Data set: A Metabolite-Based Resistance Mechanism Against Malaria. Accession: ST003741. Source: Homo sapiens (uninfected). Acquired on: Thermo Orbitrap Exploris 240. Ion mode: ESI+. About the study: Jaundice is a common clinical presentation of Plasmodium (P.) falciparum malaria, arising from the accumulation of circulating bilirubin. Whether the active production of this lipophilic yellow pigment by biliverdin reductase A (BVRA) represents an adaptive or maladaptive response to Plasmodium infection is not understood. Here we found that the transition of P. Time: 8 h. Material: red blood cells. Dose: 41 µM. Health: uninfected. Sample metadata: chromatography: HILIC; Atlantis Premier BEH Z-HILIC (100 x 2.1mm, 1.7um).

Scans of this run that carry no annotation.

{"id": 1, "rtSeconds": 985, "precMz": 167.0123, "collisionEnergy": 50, "peak_list": [[84.9594, 100], [93.5140, 10], [107.7326, 9]]}

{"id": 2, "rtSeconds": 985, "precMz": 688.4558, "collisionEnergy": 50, "peak_list": [[406.6267, 90], [407.6608, 80], [408.3192, 83], [447.0520, 85], [448.1974, 78], [448.2700, 100], [458.4605, 83], [498.1612, 89], [527.2668, 84], [542.1290, 88], [544.3432, 93], [572.2728, 81], [588.4745, 76], [658.1336, 89]]}

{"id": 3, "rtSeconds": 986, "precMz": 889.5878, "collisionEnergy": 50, "peak_list": [[403.1966, 100]]}

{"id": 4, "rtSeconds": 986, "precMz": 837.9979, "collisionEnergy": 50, "peak_list": [[103.9636, 28], [110.0713, 100], [120.0812, 32], [129.1018, 34], [136.9117, 30], [247.2899, 28], [526.2588, 32]]}

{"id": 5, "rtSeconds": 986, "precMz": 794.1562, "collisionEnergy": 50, "peak_list": [[84.0805, 92], [110.0709, 100], [120.0811, 58], [129.1024, 50], [165.8299, 51], [177.8710, 47], [501.9610, 51], [705.1799, 49]]}

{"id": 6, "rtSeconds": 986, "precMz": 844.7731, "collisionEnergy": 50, "peak_list": [[726.3751, 100]]}

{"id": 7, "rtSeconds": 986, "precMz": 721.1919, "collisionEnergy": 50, "peak_list": [[516.2643, 73], [635.3193, 58], [650.0167, 81], [654.3594, 100]]}

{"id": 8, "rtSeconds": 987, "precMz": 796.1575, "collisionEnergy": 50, "peak_list": [[795.2677, 100], [804.4509, 76], [866.4852, 70], [1052.8302, 78], [1192.6107, 81], [1294.0684, 66], [5176.9482, 85]]}

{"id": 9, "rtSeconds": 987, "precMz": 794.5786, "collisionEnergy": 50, "peak_list": [[84.0807, 62], [86.0966, 51], [110.0714, 100], [115.8448, 44], [120.0813, 41], [129.1033, 52], [161.0319, 33], [443.4774, 34]]}

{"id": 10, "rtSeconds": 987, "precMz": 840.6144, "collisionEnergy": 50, "peak_list": [[400.1659, 35], [467.1830, 32], [553.3087, 45], [654.3546, 95], [749.4472, 26], [750.4258, 25], [767.4332, 100], [768.4320, 29], [772.4196, 51], [772.9271, 32], [773.4404, 25], [820.4834, 40], [829.4291, 25], [834.7240, 27]]}

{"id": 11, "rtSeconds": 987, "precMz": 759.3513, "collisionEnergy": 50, "peak_list": [[538.2250, 57], [553.3090, 60], [654.3542, 100]]}

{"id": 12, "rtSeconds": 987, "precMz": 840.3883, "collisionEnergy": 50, "peak_list": [[400.1615, 46], [767.4424, 100], [768.4407, 43]]}

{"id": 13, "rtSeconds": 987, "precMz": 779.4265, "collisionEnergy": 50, "peak_list": [[562.1394, 100], [693.7053, 78]]}

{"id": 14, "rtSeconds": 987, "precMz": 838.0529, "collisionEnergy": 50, "peak_list": [[110.0716, 100], [141.5848, 36], [142.0853, 28], [298.5895, 34], [499.4250, 40]]}

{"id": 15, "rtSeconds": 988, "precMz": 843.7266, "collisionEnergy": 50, "peak_list": [[400.1645, 45], [553.3099, 49], [637.3323, 53], [654.3599, 55], [749.4475, 42], [767.4427, 100], [768.4467, 57], [772.4230, 50], [791.9255, 41], [822.4257, 77]]}

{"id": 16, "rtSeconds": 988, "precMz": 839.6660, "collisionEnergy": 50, "peak_list": [[110.0712, 100], [120.0811, 34], [129.1024, 34], [136.0765, 13]]}

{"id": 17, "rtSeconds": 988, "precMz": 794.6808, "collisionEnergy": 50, "peak_list": [[84.0665, 55], [84.0810, 68], [110.0713, 100], [164.8133, 61], [523.7579, 57], [657.0040, 59]]}

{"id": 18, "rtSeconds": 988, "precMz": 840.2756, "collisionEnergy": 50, "peak_list": [[767.4412, 90], [820.4839, 100]]}

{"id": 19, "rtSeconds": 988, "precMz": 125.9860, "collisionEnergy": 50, "peak_list": [[74.0043, 35], [84.9597, 45], [108.0445, 100], [113.9021, 39]]}

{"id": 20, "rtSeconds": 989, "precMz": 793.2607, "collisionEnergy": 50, "peak_list": [[84.0806, 100], [110.0714, 85], [201.0599, 85], [322.9854, 82], [367.0139, 96]]}

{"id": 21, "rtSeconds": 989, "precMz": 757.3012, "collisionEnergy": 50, "peak_list": [[467.1901, 78], [513.2295, 39], [553.3052, 90], [620.8524, 40], [637.3361, 58], [654.3578, 100], [655.3641, 62], [693.8949, 45]]}

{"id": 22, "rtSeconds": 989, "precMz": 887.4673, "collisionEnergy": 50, "peak_list": [[547.8657, 92], [858.1870, 100]]}

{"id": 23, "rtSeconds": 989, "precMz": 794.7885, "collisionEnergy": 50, "peak_list": [[86.0965, 86], [110.0709, 100], [120.0807, 61], [133.8293, 56], [209.9698, 60], [211.0244, 62], [227.2440, 60]]}

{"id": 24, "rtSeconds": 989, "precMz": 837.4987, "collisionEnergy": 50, "peak_list": [[460.2302, 100]]}

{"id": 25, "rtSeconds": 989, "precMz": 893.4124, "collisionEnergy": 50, "peak_list": [[400.1623, 43], [417.2141, 35], [430.9964, 30], [476.2633, 29], [484.2794, 33], [497.2148, 38], [513.5579, 29], [654.3633, 100], [655.3738, 40], [749.4428, 40], [767.4485, 73], [791.3916, 33], [820.4890, 38], [890.7925, 37]]}

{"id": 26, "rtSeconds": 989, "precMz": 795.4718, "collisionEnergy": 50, "peak_list": [[84.0806, 58], [99.9467, 44], [110.0711, 100], [120.0803, 72], [129.1016, 74], [252.2800, 58], [321.2948, 49], [538.2012, 62], [743.5348, 54]]}

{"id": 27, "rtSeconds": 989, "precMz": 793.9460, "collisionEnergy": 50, "peak_list": [[84.0806, 100], [86.0961, 44], [96.0602, 54], [110.0712, 96], [141.8958, 49], [368.0078, 45], [560.8005, 48]]}

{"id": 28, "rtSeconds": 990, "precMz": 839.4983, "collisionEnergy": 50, "peak_list": [[93.0451, 13], [110.0710, 100], [120.0805, 50], [129.1021, 31]]}

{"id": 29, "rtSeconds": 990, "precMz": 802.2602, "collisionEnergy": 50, "peak_list": [[426.0595, 93], [661.0008, 100]]}

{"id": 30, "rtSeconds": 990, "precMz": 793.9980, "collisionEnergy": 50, "peak_list": [[1162.7325, 100], [1341.4817, 98]]}

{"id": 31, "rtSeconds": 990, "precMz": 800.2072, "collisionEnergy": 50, "peak_list": [[767.4424, 100]]}

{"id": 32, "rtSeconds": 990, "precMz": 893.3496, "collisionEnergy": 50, "peak_list": [[400.1649, 32], [441.1901, 40], [458.2581, 32], [654.3651, 77], [655.3521, 45], [662.3458, 39], [767.4490, 100], [768.4364, 40]]}

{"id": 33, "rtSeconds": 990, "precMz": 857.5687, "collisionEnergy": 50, "peak_list": [[509.8247, 59], [789.9887, 100]]}

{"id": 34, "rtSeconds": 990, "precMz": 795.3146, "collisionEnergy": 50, "peak_list": [[84.0809, 50], [86.0965, 41], [110.0713, 100], [120.0809, 45], [129.1031, 49], [131.8712, 43], [227.9677, 37], [638.2285, 39]]}

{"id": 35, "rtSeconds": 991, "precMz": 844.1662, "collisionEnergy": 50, "peak_list": [[530.4792, 44], [553.3082, 79], [599.3254, 41], [618.3116, 50], [654.3538, 100], [685.3578, 45], [749.4464, 67], [751.4215, 49], [767.4371, 68], [768.4468, 54], [772.9178, 57], [829.4506, 52]]}

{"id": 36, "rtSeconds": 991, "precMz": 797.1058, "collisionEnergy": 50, "peak_list": [[400.1595, 29], [467.1846, 39], [538.2228, 31], [553.3096, 63], [621.3474, 29], [636.8428, 27], [637.3300, 46], [654.3563, 100], [655.3623, 32], [749.4447, 49], [767.4455, 87], [768.4461, 45], [772.4267, 28], [791.4103, 35]]}

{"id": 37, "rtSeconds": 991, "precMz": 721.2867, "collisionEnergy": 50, "peak_list": [[415.2607, 62], [621.3508, 75], [631.0009, 53], [654.3604, 82], [718.0496, 100]]}

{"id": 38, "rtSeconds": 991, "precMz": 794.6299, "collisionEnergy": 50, "peak_list": [[401.1756, 80], [435.3613, 66], [450.8531, 62], [469.8609, 100], [475.4772, 73], [532.7781, 85], [565.6953, 69], [598.6264, 72], [605.7235, 79], [618.1591, 85], [627.0668, 83], [689.1037, 72], [689.8369, 72], [751.9183, 73]]}

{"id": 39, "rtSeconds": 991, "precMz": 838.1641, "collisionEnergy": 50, "peak_list": [[110.0717, 100], [120.0807, 45], [123.0415, 39], [194.1356, 39], [556.7567, 41], [566.1621, 41]]}

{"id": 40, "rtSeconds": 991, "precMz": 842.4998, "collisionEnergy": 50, "peak_list": [[654.3561, 79], [655.3602, 56], [668.2438, 40], [715.1573, 38], [767.4419, 100]]}

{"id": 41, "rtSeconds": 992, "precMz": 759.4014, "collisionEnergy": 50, "peak_list": [[608.1335, 75], [654.3577, 100], [678.3660, 73]]}

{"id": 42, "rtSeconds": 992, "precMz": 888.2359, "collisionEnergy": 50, "peak_list": [[409.6797, 100]]}

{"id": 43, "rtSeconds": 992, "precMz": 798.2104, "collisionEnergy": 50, "peak_list": [[550.3067, 47], [654.3577, 100]]}

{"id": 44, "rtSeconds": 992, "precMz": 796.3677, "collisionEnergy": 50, "peak_list": [[588.9800, 72], [654.3542, 65], [767.4458, 100]]}

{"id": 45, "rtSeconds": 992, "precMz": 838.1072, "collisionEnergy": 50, "peak_list": [[98.8566, 24], [110.0715, 100], [129.1026, 24], [613.8757, 25], [625.0981, 25], [705.9257, 23]]}

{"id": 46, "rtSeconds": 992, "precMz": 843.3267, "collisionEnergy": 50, "peak_list": [[637.3358, 44], [654.3553, 100], [655.3627, 41], [767.4490, 68], [841.4730, 48]]}

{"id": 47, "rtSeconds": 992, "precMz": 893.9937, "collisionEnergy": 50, "peak_list": [[466.2604, 52], [607.3486, 43], [654.3610, 73], [767.4482, 100], [772.9253, 52], [779.3953, 42], [788.1938, 45], [866.5137, 54]]}

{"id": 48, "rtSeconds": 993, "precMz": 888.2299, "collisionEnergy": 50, "peak_list": [[414.0532, 96], [441.0953, 100], [707.0140, 97]]}

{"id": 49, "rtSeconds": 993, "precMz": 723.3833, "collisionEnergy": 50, "peak_list": [[678.3657, 100]]}

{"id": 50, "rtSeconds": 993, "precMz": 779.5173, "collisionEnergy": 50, "peak_list": [[451.2719, 87], [468.2012, 85], [480.8903, 90], [534.8627, 87], [574.8696, 96], [579.7080, 84], [606.7446, 82], [610.2966, 83], [649.8790, 100], [680.8987, 85], [687.9256, 83], [715.1976, 85]]}

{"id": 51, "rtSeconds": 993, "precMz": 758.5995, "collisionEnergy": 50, "peak_list": [[411.0649, 72], [628.8592, 94], [637.3428, 100]]}

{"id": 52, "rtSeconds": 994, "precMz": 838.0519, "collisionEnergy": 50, "peak_list": [[481.2891, 100]]}

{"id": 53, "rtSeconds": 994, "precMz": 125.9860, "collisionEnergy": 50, "peak_list": [[56.4645, 45], [108.0447, 100]]}

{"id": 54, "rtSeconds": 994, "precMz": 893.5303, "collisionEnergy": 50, "peak_list": [[553.3091, 80], [654.3530, 100], [767.4449, 97], [768.4517, 60], [807.4169, 56], [886.2234, 57]]}

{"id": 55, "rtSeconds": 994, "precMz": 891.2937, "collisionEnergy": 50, "peak_list": [[441.1958, 34], [524.2463, 30], [538.2306, 33], [553.3098, 49], [637.3262, 31], [654.3544, 95], [655.3626, 30], [749.4350, 48], [750.4326, 33], [767.4402, 100], [768.4442, 47], [813.4333, 33], [820.4838, 44], [866.5128, 32]]}

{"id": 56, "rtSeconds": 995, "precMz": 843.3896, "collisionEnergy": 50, "peak_list": [[400.1605, 38], [467.1886, 46], [654.3600, 100], [750.4267, 40], [767.4479, 82], [768.4488, 40], [820.4722, 48], [821.4465, 42], [840.7572, 58]]}

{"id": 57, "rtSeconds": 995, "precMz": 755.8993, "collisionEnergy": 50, "peak_list": [[94.0885, 100], [108.9644, 66], [141.0739, 75], [185.9652, 68], [220.1492, 66], [341.9315, 65]]}

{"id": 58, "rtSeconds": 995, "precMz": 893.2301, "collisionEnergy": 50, "peak_list": [[466.2675, 38], [467.1787, 43], [654.3591, 87], [655.3546, 66], [733.4214, 49], [767.4439, 100], [866.4765, 57]]}

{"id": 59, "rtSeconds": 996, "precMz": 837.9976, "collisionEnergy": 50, "peak_list": [[110.0711, 100], [117.0523, 31], [120.0812, 39], [129.1036, 31], [243.9435, 30]]}

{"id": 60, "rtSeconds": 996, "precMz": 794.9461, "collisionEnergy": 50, "peak_list": [[110.0713, 93], [120.0810, 100], [151.9371, 69], [218.9048, 80], [442.9158, 92]]}
